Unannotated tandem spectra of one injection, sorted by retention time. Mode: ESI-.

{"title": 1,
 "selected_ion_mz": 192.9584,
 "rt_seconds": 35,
 "mz_array": [148.9683],
 "intensity_array": [1000]}

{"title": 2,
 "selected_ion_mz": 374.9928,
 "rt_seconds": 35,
 "mz_array": [126.9054, 173.0143, 174.0182, 174.9932, 216.9911, 217.0039],
 "intensity_array": [171, 168, 94, 181, 138, 1000]}

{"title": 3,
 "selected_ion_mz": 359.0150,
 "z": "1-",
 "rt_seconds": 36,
 "mz_array": [172.8436, 173.0143, 174.1488, 174.9929, 194.9557, 201.0257, 217.0032, 218.0082],
 "intensity_array": [56, 102, 44, 173, 64, 254, 1000, 49]}

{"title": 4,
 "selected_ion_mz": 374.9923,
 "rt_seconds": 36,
 "mz_array": [126.9047, 173.0098, 174.9944, 192.9788, 217.0038],
 "intensity_array": [117, 87, 210, 69, 1000]}

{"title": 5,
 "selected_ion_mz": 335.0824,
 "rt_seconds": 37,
 "mz_array": [100.9973, 119.0354, 141.0053, 192.9617, 218.0906, 236.9084, 253.0946, 293.0721],
 "intensity_array": [574, 1000, 824, 559, 706, 838, 926, 735]}

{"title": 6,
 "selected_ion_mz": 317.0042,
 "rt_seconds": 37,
 "mz_array": [159.0148, 174.9916, 217.0057],
 "intensity_array": [1000, 383, 537]}

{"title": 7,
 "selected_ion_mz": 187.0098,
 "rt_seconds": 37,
 "mz_array": [143.0201],
 "intensity_array": [1000]}

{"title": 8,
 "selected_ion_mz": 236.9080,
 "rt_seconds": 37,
 "mz_array": [176.9733, 194.9840],
 "intensity_array": [1000, 352]}

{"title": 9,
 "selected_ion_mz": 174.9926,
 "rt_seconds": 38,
 "mz_array": [174.8410],
 "intensity_array": [1000]}

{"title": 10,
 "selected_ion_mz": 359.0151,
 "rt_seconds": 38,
 "mz_array": [134.0678, 157.0346, 173.0143, 174.9941, 201.0263, 202.0273, 217.0041, 218.0076],
 "intensity_array": [61, 93, 155, 165, 393, 61, 1000, 57]}

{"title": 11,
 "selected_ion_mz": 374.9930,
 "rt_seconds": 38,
 "mz_array": [174.9921, 192.9590, 217.0041, 218.0067],
 "intensity_array": [223, 114, 1000, 107]}

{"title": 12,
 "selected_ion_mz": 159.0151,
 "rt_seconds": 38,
 "mz_array": [115.0233],
 "intensity_array": [1000]}

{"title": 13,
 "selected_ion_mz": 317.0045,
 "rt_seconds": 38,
 "mz_array": [115.0258, 159.0154, 173.0105, 174.9909, 214.8583, 217.0030],
 "intensity_array": [326, 179, 174, 206, 170, 1000]}

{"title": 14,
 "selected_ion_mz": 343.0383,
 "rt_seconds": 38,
 "mz_array": [157.0349, 201.0258, 202.0226],
 "intensity_array": [682, 1000, 364]}

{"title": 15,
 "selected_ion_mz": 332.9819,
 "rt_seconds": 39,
 "mz_array": [174.9931],
 "intensity_array": [1000]}

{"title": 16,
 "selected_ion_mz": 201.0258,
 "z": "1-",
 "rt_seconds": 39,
 "mz_array": [113.0465, 157.0352],
 "intensity_array": [618, 1000]}

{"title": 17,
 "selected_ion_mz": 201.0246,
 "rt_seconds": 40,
 "mz_array": [115.0251, 157.0361],
 "intensity_array": [185, 1000]}

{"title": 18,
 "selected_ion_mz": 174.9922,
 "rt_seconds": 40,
 "mz_array": [131.0022, 132.9794],
 "intensity_array": [636, 1000]}

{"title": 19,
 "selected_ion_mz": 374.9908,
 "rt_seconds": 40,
 "mz_array": [173.0119, 174.9864, 217.0032],
 "intensity_array": [167, 81, 1000]}

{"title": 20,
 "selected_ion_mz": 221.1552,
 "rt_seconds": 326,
 "mz_array": [182.9209, 221.1560],
 "intensity_array": [457, 1000]}

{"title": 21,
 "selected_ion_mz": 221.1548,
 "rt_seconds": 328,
 "mz_array": [156.9433, 205.1220, 221.1520],
 "intensity_array": [339, 339, 1000]}

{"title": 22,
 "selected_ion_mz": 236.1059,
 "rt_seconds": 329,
 "mz_array": [192.1152],
 "intensity_array": [1000]}

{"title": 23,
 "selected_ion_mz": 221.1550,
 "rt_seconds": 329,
 "mz_array": [156.9441, 178.0362, 221.1531],
 "intensity_array": [630, 562, 1000]}

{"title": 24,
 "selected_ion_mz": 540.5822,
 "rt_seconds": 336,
 "mz_array": [126.9057],
 "intensity_array": [1000]}

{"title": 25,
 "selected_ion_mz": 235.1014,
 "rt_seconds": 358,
 "mz_array": [182.9216, 235.1024],
 "intensity_array": [918, 1000]}

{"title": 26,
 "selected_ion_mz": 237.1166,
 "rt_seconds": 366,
 "mz_array": [237.1183],
 "intensity_array": [1000]}

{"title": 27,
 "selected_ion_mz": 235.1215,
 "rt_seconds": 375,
 "mz_array": [235.1233, 235.1347],
 "intensity_array": [1000, 632]}

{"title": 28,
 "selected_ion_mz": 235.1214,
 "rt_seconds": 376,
 "mz_array": [116.9503, 177.0927, 207.1421, 217.0884, 217.1137, 218.0947, 235.1229],
 "intensity_array": [167, 1000, 249, 208, 208, 385, 597]}

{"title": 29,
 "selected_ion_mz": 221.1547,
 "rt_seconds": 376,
 "mz_array": [221.1542],
 "intensity_array": [1000]}

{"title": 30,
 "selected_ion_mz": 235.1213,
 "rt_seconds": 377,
 "mz_array": [177.0924, 178.0935, 207.1357, 235.1226],
 "intensity_array": [1000, 141, 190, 673]}

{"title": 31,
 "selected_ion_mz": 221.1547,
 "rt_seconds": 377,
 "mz_array": [221.1542],
 "intensity_array": [1000]}

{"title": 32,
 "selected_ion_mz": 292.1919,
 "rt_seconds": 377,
 "mz_array": [177.0901, 220.1480, 221.1535, 235.1214, 236.1066, 236.1237],
 "intensity_array": [143, 225, 556, 1000, 121, 195]}

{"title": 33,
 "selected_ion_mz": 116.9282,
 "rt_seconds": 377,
 "mz_array": [116.9279],
 "intensity_array": [1000]}

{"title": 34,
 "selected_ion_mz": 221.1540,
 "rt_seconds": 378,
 "mz_array": [221.1548],
 "intensity_array": [1000]}

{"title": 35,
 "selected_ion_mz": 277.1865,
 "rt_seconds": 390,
 "mz_array": [240.9081],
 "intensity_array": [1000]}

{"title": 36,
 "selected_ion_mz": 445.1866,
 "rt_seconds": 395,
 "mz_array": [277.1829],
 "intensity_array": [1000]}

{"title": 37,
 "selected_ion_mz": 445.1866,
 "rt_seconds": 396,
 "mz_array": [191.1077],
 "intensity_array": [1000]}

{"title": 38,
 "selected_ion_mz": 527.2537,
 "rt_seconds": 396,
 "mz_array": [225.0103, 527.2519],
 "intensity_array": [76, 1000]}

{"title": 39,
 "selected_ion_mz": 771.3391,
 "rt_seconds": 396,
 "mz_array": [145.0512, 265.1086, 385.1703],
 "intensity_array": [631, 1000, 87]}

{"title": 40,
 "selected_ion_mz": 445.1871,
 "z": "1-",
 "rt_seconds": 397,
 "mz_array": [426.1326],
 "intensity_array": [1000]}

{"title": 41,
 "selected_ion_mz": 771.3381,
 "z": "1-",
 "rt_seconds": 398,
 "mz_array": [115.0414, 119.0334, 119.0492, 145.0503, 265.1094, 266.1105, 283.1185, 385.1659],
 "intensity_array": [142, 58, 107, 674, 1000, 144, 60, 149]}

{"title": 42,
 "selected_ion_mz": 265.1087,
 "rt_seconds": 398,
 "mz_array": [265.1498],
 "intensity_array": [1000]}

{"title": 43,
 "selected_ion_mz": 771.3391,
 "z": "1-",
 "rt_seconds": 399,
 "mz_array": [115.0406, 145.0513, 146.0556, 265.1086, 266.1107, 283.1187, 385.1646, 425.8576],
 "intensity_array": [119, 352, 97, 1000, 233, 57, 137, 45]}

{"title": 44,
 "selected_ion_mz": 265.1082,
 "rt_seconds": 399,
 "mz_array": [204.9130],
 "intensity_array": [1000]}

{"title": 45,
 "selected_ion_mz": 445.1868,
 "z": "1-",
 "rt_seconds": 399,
 "mz_array": [265.1097],
 "intensity_array": [1000]}

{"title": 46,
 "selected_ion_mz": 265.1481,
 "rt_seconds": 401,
 "mz_array": [265.1459],
 "intensity_array": [1000]}

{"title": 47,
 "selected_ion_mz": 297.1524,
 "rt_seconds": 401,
 "mz_array": [183.0079, 297.1530],
 "intensity_array": [339, 1000]}

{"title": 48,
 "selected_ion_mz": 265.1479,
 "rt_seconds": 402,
 "mz_array": [149.0940, 265.1489],
 "intensity_array": [140, 1000]}

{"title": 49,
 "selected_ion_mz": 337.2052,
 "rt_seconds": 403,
 "mz_array": [337.2082],
 "intensity_array": [1000]}

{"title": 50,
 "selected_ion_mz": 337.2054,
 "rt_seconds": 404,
 "mz_array": [337.2050],
 "intensity_array": [1000]}

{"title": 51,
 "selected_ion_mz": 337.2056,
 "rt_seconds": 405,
 "mz_array": [337.2017],
 "intensity_array": [1000]}

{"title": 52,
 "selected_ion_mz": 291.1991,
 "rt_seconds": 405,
 "mz_array": [235.1135, 291.1997],
 "intensity_array": [292, 1000]}

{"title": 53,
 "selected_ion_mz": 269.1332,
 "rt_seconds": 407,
 "mz_array": [269.1346],
 "intensity_array": [1000]}

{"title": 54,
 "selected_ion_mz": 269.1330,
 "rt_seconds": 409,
 "mz_array": [269.1331, 269.2139],
 "intensity_array": [629, 1000]}

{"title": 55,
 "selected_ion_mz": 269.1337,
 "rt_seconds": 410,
 "mz_array": [109.9691, 269.1326],
 "intensity_array": [676, 1000]}

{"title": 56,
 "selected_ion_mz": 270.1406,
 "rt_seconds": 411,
 "mz_array": [269.1333, 270.1412],
 "intensity_array": [775, 1000]}

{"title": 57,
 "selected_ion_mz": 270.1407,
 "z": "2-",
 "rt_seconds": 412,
 "mz_array": [188.9381, 206.9531, 270.1405, 272.1451, 441.3047, 443.3181, 444.3253],
 "intensity_array": [218, 61, 1000, 52, 54, 166, 74]}

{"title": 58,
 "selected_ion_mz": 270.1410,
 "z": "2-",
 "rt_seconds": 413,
 "mz_array": [188.9377, 206.9508, 228.9333, 270.1407, 271.6417, 443.3208, 445.3238, 472.8604],
 "intensity_array": [82, 53, 27, 1000, 37, 141, 31, 39]}

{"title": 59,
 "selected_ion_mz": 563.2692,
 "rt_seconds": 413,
 "mz_array": [563.2631, 563.2695],
 "intensity_array": [1000, 909]}

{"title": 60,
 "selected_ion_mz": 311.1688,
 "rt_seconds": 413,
 "mz_array": [183.0111, 311.1689],
 "intensity_array": [113, 1000]}

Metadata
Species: Asparagopsis taxiformis
Instrument: Bruker timsTOF
This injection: sampling year: 2023; time: Summer; material: gametophyte thalli; temp: 28; site: Shikmona
Data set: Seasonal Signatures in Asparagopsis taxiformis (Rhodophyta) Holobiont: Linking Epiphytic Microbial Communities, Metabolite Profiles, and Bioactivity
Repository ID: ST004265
